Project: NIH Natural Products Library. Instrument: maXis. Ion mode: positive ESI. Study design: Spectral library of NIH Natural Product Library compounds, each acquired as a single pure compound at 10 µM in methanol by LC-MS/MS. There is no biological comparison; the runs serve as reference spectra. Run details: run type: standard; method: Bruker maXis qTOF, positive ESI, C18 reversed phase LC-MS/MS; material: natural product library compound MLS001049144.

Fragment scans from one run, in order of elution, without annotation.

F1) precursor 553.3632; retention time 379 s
141.047=7,142.080=7,156.068=7,171.065=6,185.083=6,188.062=6,243.117=6,303.139=9,383.024=7,465.238=11,466.254=6,479.265=6,514.559=6,545.949=6,550.535=6,550.610=6,551.355=100,553.363=15

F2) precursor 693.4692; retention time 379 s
178.043=9,253.884=11,265.157=8,297.246=10,301.143=16,305.164=17,310.896=10,345.140=9,371.167=10,372.181=12,414.276=12,462.180=9,483.091=11,590.016=10,639.018=11,646.688=12,691.675=12,693.474=100

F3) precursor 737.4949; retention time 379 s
135.001=26,158.963=28,174.886=39,255.081=26,274.906=36,311.160=29,312.390=26,327.850=30,373.152=29,385.173=28,414.908=30,491.121=25,505.135=34,538.409=25,539.389=25,654.496=31,691.429=25,737.498=100

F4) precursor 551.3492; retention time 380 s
127.038=9,155.075=8,156.082=8,175.949=7,198.075=7,202.084=6,287.142=8,322.660=6,342.837=7,359.153=8,372.172=8,385.466=7,424.982=7,425.224=9,444.112=7,479.264=7,544.848=9,551.354=100

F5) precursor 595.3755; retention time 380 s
142.061=51,163.111=60,171.059=51,199.096=56,201.075=51,221.130=55,226.954=67,301.138=50,319.166=51,331.917=50,332.890=63,347.166=100,373.156=59,385.173=88,484.028=54,509.278=72,510.288=51,543.270=59

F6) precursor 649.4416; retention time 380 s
111.040=10,132.103=14,200.061=10,253.108=12,270.001=13,287.093=9,312.862=10,371.154=10,372.184=11,373.148=10,403.815=11,414.844=10,419.172=10,469.091=13,481.265=18,506.554=12,555.534=11,649.449=100

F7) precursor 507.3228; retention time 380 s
98.973=6,142.059=5,155.068=5,171.065=5,212.128=5,232.098=5,281.883=8,301.822=7,381.188=7,415.164=5,421.222=13,438.193=6,448.932=5,461.278=6,462.176=5,488.263=5,505.330=11,507.327=100

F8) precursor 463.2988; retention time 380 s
156.077=100,172.035=84,181.046=76,212.117=76,252.950=82,257.877=24,353.042=65,377.180=61,378.701=67,379.437=92,386.886=92,395.084=49,401.167=73,419.388=29,420.187=63,460.185=55,461.124=51

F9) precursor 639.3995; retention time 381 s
111.118=28,150.014=46,155.076=37,158.961=29,171.075=26,199.029=26,214.906=29,244.142=25,253.000=26,283.265=33,329.250=29,357.149=27,371.160=25,381.184=34,424.347=35,565.391=26,636.375=30,639.400=100

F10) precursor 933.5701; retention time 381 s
186.043=15,197.986=19,250.893=19,271.902=15,343.239=15,371.171=16,419.189=17,420.171=16,510.715=15,536.601=15,537.400=100,538.394=24,539.382=31,540.393=19,541.444=20,584.018=18,680.779=21,763.886=20

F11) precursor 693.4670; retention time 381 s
209.035=83,216.924=59,238.949=76,243.947=71,261.858=63,281.092=85,341.195=71,441.110=49,463.358=69,464.494=75,479.890=59,594.400=56,608.177=54,615.132=68,656.428=100,687.015=59,690.342=53,691.440=51

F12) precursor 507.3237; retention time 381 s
98.967=12,111.044=7,127.035=6,142.060=8,155.073=6,158.071=7,171.066=7,174.053=7,188.065=7,191.016=7,228.128=7,234.061=7,253.032=6,263.868=8,371.172=6,404.246=6,460.193=8,507.331=100

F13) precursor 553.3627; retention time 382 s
109.890=11,133.086=13,133.976=10,155.060=12,156.081=12,221.183=11,257.072=12,283.181=10,291.983=14,313.180=11,332.236=13,371.157=16,390.193=16,425.237=13,465.258=10,514.893=10,526.857=12,551.355=100

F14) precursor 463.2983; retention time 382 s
147.079=20,149.075=12,172.063=14,188.073=12,199.091=29,205.060=12,215.092=13,232.101=13,244.105=13,303.168=18,319.113=16,355.072=13,385.341=17,385.657=14,401.177=13,419.175=12,460.171=14,463.305=100

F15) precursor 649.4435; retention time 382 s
134.964=18,186.926=23,217.120=14,290.119=26,345.232=21,371.178=15,380.830=28,382.856=17,386.166=26,438.955=31,487.269=17,488.218=26,526.373=16,536.951=17,565.121=20,589.329=16,646.390=18,649.452=100

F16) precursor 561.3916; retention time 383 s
172.123=6,173.072=8,176.879=6,297.268=6,300.899=8,313.319=7,333.184=6,350.355=8,371.155=5,371.236=6,385.263=5,392.997=7,400.163=5,424.158=5,426.938=8,470.916=8,537.837=6,561.397=100

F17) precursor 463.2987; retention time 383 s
127.032=13,128.951=13,156.070=15,159.119=11,200.097=15,237.873=13,288.873=13,304.292=17,310.767=12,337.172=14,357.130=13,364.852=13,377.189=13,379.170=12,386.307=13,393.218=11,440.161=11,463.305=100

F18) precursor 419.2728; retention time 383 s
142.068=77,155.068=77,199.082=55,293.124=72,315.882=59,327.757=40,341.268=68,347.188=40,353.263=70,355.282=40,359.205=59,371.163=100,390.767=57,403.199=59,415.046=34,417.125=60

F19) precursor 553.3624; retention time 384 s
115.957=34,156.071=26,182.049=27,283.262=22,296.864=26,301.110=24,303.016=23,312.172=44,313.207=26,350.839=32,353.076=23,356.288=18,371.162=44,461.202=30,476.135=24,503.947=23,551.092=34,551.352=100

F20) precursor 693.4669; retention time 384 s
216.927=40,226.945=29,246.859=30,265.965=27,301.135=32,305.127=40,305.892=36,307.876=38,329.222=30,330.983=39,365.141=34,371.158=100,413.258=36,443.722=29,480.314=27,505.986=36,684.779=29,691.572=29

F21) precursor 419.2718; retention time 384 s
155.016=46,155.072=100,171.070=47,176.874=45,208.969=44,216.980=42,222.960=33,277.105=30,284.872=40,292.150=55,294.144=23,295.015=34,299.193=53,301.743=19,313.175=44,335.142=22,415.744=30,419.270=83

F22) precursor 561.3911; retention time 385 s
126.968=28,311.287=16,318.104=26,336.893=16,337.109=19,358.147=28,368.992=16,371.180=25,373.983=26,426.001=27,467.958=25,491.086=26,505.149=25,520.391=25,529.319=26,558.014=17,559.764=25,561.395=100

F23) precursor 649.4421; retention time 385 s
107.968=8,138.150=7,152.012=8,237.294=7,315.189=6,336.922=6,371.173=8,389.286=6,393.250=7,429.339=6,526.187=8,538.396=7,559.369=6,560.636=6,573.275=6,609.198=8,626.339=7,649.449=100

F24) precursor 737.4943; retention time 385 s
242.947=42,298.925=41,335.309=40,366.832=31,371.148=41,375.258=34,383.293=31,385.171=37,391.189=40,392.315=32,469.911=38,534.041=35,537.395=28,565.126=31,683.431=46,691.472=33,731.620=33,737.500=100

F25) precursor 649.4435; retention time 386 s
128.949=78,136.071=100,155.075=66,184.074=90,211.089=66,238.894=84,252.874=68,260.145=58,279.077=62,288.190=78,309.880=80,327.188=66,460.898=64,538.401=64,546.089=64,581.721=68,640.857=62,647.423=66

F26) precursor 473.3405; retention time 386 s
110.059=21,263.856=15,298.278=14,305.165=13,308.882=12,342.380=19,348.153=12,349.179=18,361.238=18,376.219=12,385.181=14,387.141=10,401.466=17,457.316=12,463.855=16,469.755=10,471.370=12,473.343=100

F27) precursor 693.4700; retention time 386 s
161.015=42,199.122=53,211.121=64,273.117=58,282.900=51,309.075=41,321.171=41,371.159=38,388.152=48,429.120=47,451.905=37,482.348=51,537.402=44,545.820=46,566.120=53,606.440=41,632.280=63,693.475=100

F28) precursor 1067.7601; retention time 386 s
107.966=31,263.203=33,313.172=38,314.165=37,403.215=38,405.104=38,424.306=42,467.209=37,514.744=45,521.072=40,537.397=43,553.381=100,554.389=41,555.375=90,659.092=41,663.309=34,702.079=30,807.847=38

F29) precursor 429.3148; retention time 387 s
141.182=17,164.913=14,173.028=16,215.919=15,226.954=17,237.125=15,258.926=20,268.167=17,311.296=41,312.298=17,313.305=12,325.329=15,339.356=13,351.242=15,371.159=7,385.165=18,424.179=8,429.320=100

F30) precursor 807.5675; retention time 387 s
237.993=4,288.920=4,293.178=3,329.861=3,385.185=4,398.116=3,473.442=4,519.596=4,520.300=4,521.958=3,522.713=4,525.242=3,537.062=3,537.394=100,537.579=4,538.395=53,539.400=18,540.399=7

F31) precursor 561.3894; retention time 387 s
118.955=5,244.127=4,273.160=4,293.172=27,293.273=4,294.181=8,295.185=4,300.979=4,324.121=5,371.163=5,404.671=4,421.984=5,430.370=4,477.130=5,517.349=5,525.242=4,537.740=5,561.397=100

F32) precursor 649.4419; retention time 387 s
107.972=23,133.075=36,143.071=43,185.080=29,197.963=28,239.226=34,379.143=23,381.304=47,434.165=29,443.328=30,451.825=31,467.196=24,500.565=24,523.159=34,575.392=26,590.756=28,603.405=43,649.449=100

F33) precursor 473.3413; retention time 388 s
98.975=23,115.968=23,116.054=18,157.017=27,240.200=19,249.055=26,256.128=20,283.261=17,312.014=18,312.228=23,325.157=33,339.161=23,368.190=19,383.102=25,387.360=15,413.207=21,471.352=17,473.343=100

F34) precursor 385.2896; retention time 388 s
106.074=71,113.061=100,128.985=75,149.099=65,187.907=77,201.228=37,214.122=65,260.231=42,289.157=42,291.847=87,312.288=60,332.276=33,350.388=48

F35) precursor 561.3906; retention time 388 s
123.867=4,155.075=4,222.799=5,239.103=4,249.002=5,257.941=6,280.338=5,288.937=6,293.170=6,294.189=5,324.293=5,331.809=4,339.165=4,406.370=4,526.341=4,535.412=4,553.706=4,561.395=100

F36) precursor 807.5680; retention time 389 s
128.954=8,135.006=8,159.031=9,265.958=7,266.182=7,293.175=8,337.134=12,351.175=7,408.190=7,421.179=9,480.885=7,521.126=8,530.748=8,536.619=8,537.393=100,538.391=35,539.400=18,539.447=9

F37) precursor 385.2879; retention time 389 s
120.987=27,163.032=22,175.089=32,196.075=9,216.991=24,217.193=33,234.993=21,336.338=29,383.168=32,385.292=100

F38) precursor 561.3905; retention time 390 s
111.044=9,173.075=9,175.042=12,196.993=10,208.926=9,218.074=10,231.210=10,250.169=10,289.157=9,359.160=10,371.236=8,398.354=10,492.829=12,504.286=12,525.351=12,535.329=9,559.237=9,561.397=100

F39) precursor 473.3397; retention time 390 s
116.051=12,132.990=10,141.026=10,175.108=12,184.107=9,197.924=8,225.087=14,270.997=11,308.207=10,363.105=9,363.162=10,398.020=10,400.132=9,403.195=7,467.678=8,469.311=7,471.110=9,473.344=100

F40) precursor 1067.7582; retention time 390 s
131.076=17,202.127=14,266.744=13,297.104=16,313.181=38,402.895=14,427.868=18,511.845=14,535.173=19,538.402=17,539.375=16,553.376=100,554.366=20,555.369=15,555.385=14,555.399=24,570.371=14,1030.836=15

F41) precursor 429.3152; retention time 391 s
122.102=79,175.108=96,197.079=77,204.084=87,222.874=89,227.860=87,234.991=96,255.263=79,256.017=83,278.954=83,293.168=89,304.803=89,311.290=100,312.288=94,330.798=94,339.763=87,349.182=89,376.253=98

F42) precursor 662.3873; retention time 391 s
144.929=26,169.136=24,254.145=29,336.180=100,337.171=24,337.273=35,355.185=30,383.125=25,399.885=31,418.863=27,449.255=29,454.825=28,458.142=24,549.292=32,551.325=54,625.039=26,644.141=32,662.397=98

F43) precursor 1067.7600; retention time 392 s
165.033=21,196.803=28,263.207=15,266.920=19,313.183=70,315.186=18,347.904=19,366.245=16,367.289=20,425.126=19,468.897=17,537.396=29,538.392=17,553.377=100,554.375=19,554.383=42,555.381=27,892.560=19

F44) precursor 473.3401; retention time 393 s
154.929=81,161.058=79,168.924=65,171.000=92,179.001=65,199.102=85,225.069=63,273.983=94,285.295=56,289.841=92,331.254=73,332.226=100,351.134=63,354.187=65,379.158=52,388.265=75,407.266=71,427.687=86

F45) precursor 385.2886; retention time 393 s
145.099=92,181.049=92,199.065=89,223.040=60,245.818=94,264.322=100,267.929=64,285.107=45,313.055=47,369.363=70,378.368=36,381.993=53

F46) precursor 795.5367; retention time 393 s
135.008=10,208.113=9,223.094=8,230.140=9,253.945=10,259.186=9,276.201=11,284.043=9,339.191=9,385.185=13,430.057=10,520.445=9,537.256=14,537.395=29,545.071=9,617.593=9,699.334=9,795.544=100

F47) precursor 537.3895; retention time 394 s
198.978=5,250.178=6,268.333=5,269.077=5,271.174=5,328.053=5,333.755=5,346.258=5,354.869=5,369.214=8,371.229=5,389.176=5,408.500=5,445.955=5,493.683=5,500.329=5,526.675=7,537.396=100

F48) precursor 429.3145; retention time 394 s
126.889=63,184.239=9,186.934=91,213.147=21,218.989=49,227.149=81,231.089=54,242.919=49,275.160=91,305.210=44,311.065=65,311.298=82,312.295=56,325.128=67,355.406=96,386.182=100

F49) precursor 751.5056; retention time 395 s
235.082=68,235.128=54,244.883=63,331.211=51,339.136=53,404.055=74,417.267=59,520.273=59,537.044=79,537.228=51,537.413=71,538.415=65,540.374=51,555.426=71,569.312=100,627.161=56,708.061=68,712.485=56

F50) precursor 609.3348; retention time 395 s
123.049=21,135.010=23,155.068=21,155.110=27,204.055=19,205.979=22,253.143=21,266.949=21,283.262=21,299.283=21,321.243=17,371.159=16,385.185=19,538.395=21,606.362=15,606.460=17,607.432=21,609.338=100

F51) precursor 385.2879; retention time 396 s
144.955=25,153.060=28,170.196=30,181.051=42,225.152=31,266.150=29,268.026=18,269.038=25,269.122=31,304.914=29,324.321=36,385.290=100

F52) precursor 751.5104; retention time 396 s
128.933=24,233.842=19,243.080=24,265.971=31,267.066=20,276.920=29,278.861=20,309.190=27,333.177=30,364.890=21,371.662=26,498.697=22,510.792=25,537.376=25,577.351=20,588.837=24,747.456=20,751.522=100

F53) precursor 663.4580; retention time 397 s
185.148=4,199.099=4,284.875=5,324.257=4,376.249=5,377.265=4,460.436=3,474.928=4,495.023=5,506.357=4,537.375=4,550.871=3,571.422=3,592.169=5,610.190=3,612.434=3,630.289=4,663.467=100

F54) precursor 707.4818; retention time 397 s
102.060=18,158.961=22,178.046=17,252.889=18,281.836=21,281.923=24,324.881=16,467.940=16,490.680=19,515.263=17,537.400=18,538.382=19,542.495=17,603.420=26,607.190=16,623.422=20,688.230=17,707.491=100

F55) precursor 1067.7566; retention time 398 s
158.963=15,175.031=12,313.187=30,334.286=16,352.900=12,377.234=12,418.960=15,455.870=15,508.716=16,519.510=17,537.398=27,553.289=15,553.374=100,554.377=21,555.374=43,556.393=15,557.130=14,566.214=13

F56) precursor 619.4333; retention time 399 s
163.049=3,170.934=4,185.809=4,220.979=3,222.960=4,241.956=4,335.141=3,409.137=4,409.165=3,447.700=3,510.773=3,537.397=4,578.365=3,579.347=4,581.336=3,584.363=3,617.399=4,619.440=100

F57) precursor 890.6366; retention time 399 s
150.971=26,205.049=26,319.155=28,332.178=28,332.243=25,344.866=27,371.159=24,373.140=23,374.086=24,375.260=26,376.242=100,377.250=39,418.968=27,466.232=27,499.216=27,537.403=99,538.398=69,554.783=27

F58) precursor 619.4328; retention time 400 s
160.942=36,218.992=30,234.076=29,234.999=32,240.964=54,242.957=100,266.166=29,273.032=28,300.785=38,405.127=30,409.161=40,437.245=40,537.398=28,576.882=31,577.346=40,579.317=63,579.352=57,607.151=32

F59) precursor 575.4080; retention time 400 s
152.971=5,186.956=3,188.062=4,277.818=4,315.178=4,337.130=4,337.335=3,375.207=3,393.206=3,393.254=4,437.201=3,483.148=3,519.210=4,529.382=4,552.269=3,566.276=4,572.650=4,575.412=100

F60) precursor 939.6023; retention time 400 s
143.014=18,310.009=19,336.878=19,365.193=29,366.189=26,381.117=24,422.025=22,422.131=22,425.146=22,425.210=100,425.310=18,426.218=65,427.225=19,427.260=26,480.723=22,531.573=22,537.401=33,669.778=21

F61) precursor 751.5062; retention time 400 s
210.075=40,215.981=33,226.963=34,240.156=32,294.157=39,299.034=39,331.102=26,361.238=35,371.167=40,508.343=38,517.140=49,530.097=47,537.382=28,538.394=100,540.411=44,580.363=42,632.444=29,698.171=30

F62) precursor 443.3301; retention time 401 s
119.092=40,223.162=50,242.770=35,249.027=36,255.113=26,337.203=32,341.090=4,355.165=7,364.726=26,438.338=32,441.256=32,443.332=100

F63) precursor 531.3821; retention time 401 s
110.977=6,143.020=7,144.013=6,161.035=6,216.991=8,218.151=8,219.169=6,270.234=7,351.858=6,382.860=6,403.227=7,403.271=7,404.783=6,419.478=6,496.934=7,523.223=7,528.531=7,531.387=100

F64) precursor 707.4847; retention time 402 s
129.984=7,158.969=8,196.086=7,200.996=9,204.997=7,237.125=9,252.798=13,343.073=10,371.892=8,456.831=8,471.128=7,537.403=7,539.361=9,541.420=8,671.521=9,703.862=7,704.422=7,707.494=100

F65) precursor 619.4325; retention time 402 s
138.951=23,163.105=24,195.137=24,197.079=26,208.975=26,240.961=35,242.970=24,333.337=31,341.261=30,385.189=25,389.258=25,410.150=26,537.377=48,538.412=33,560.433=27,577.328=60,578.315=22,619.435=100

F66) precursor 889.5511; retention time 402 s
129.986=15,184.899=13,265.961=13,371.166=15,372.226=10,375.250=21,376.311=14,377.324=13,379.018=12,387.446=11,467.299=11,536.177=11,537.187=13,537.397=100,538.280=12,538.407=38,539.398=21,617.088=11

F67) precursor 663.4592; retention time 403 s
106.988=7,142.940=7,184.074=8,187.958=6,207.051=5,259.025=7,280.941=6,366.709=6,385.259=6,430.217=6,439.197=5,442.875=5,538.395=5,543.353=6,573.374=6,598.078=7,614.465=9,663.466=100

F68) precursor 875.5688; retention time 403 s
158.961=24,166.807=20,184.879=27,212.114=23,221.136=20,226.950=27,264.930=26,277.927=23,303.949=29,328.200=22,358.153=20,361.180=52,362.193=47,366.130=24,399.375=20,537.393=100,538.410=57,829.474=21

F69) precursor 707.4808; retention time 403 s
192.938=31,200.866=42,213.010=34,280.915=30,429.309=27,433.816=25,512.196=28,536.462=37,537.399=28,538.402=48,539.421=38,571.816=29,663.078=24,665.422=23,704.537=22,705.473=23,705.536=24,707.482=100

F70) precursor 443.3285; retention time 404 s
164.108=47,184.888=100,204.078=60,210.257=35,214.244=79,216.979=44,233.930=40,264.826=33,271.121=33,325.304=47,334.304=56,339.678=39,373.148=39,379.185=44,392.954=54,400.147=29,410.037=51,440.900=54

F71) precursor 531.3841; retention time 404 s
105.002=12,133.038=18,143.014=13,144.025=18,161.030=13,171.059=14,171.119=14,200.878=13,214.990=13,219.145=18,234.999=13,349.227=18,403.190=17,429.293=13,431.845=12,489.279=11,529.185=18,531.387=100

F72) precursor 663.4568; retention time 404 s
102.971=33,154.132=22,214.973=26,226.948=27,244.164=18,283.268=27,344.179=21,346.802=22,348.873=22,355.293=18,371.163=24,418.146=19,493.346=27,552.288=20,630.929=20,658.816=25,661.455=27,663.460=100

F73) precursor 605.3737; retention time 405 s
121.849=27,171.106=34,218.995=36,263.161=38,302.230=47,326.907=26,342.958=25,370.205=25,385.189=41,470.752=26,537.348=47,537.393=100,538.401=38,539.379=25,570.299=31,599.598=35,603.408=28,605.367=45

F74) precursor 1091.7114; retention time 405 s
133.983=21,143.137=21,186.944=21,240.961=46,241.967=21,242.971=25,331.837=24,409.141=40,411.195=21,515.982=20,552.217=21,562.866=21,569.197=27,577.334=100,577.413=22,578.335=48,579.337=67,580.332=22
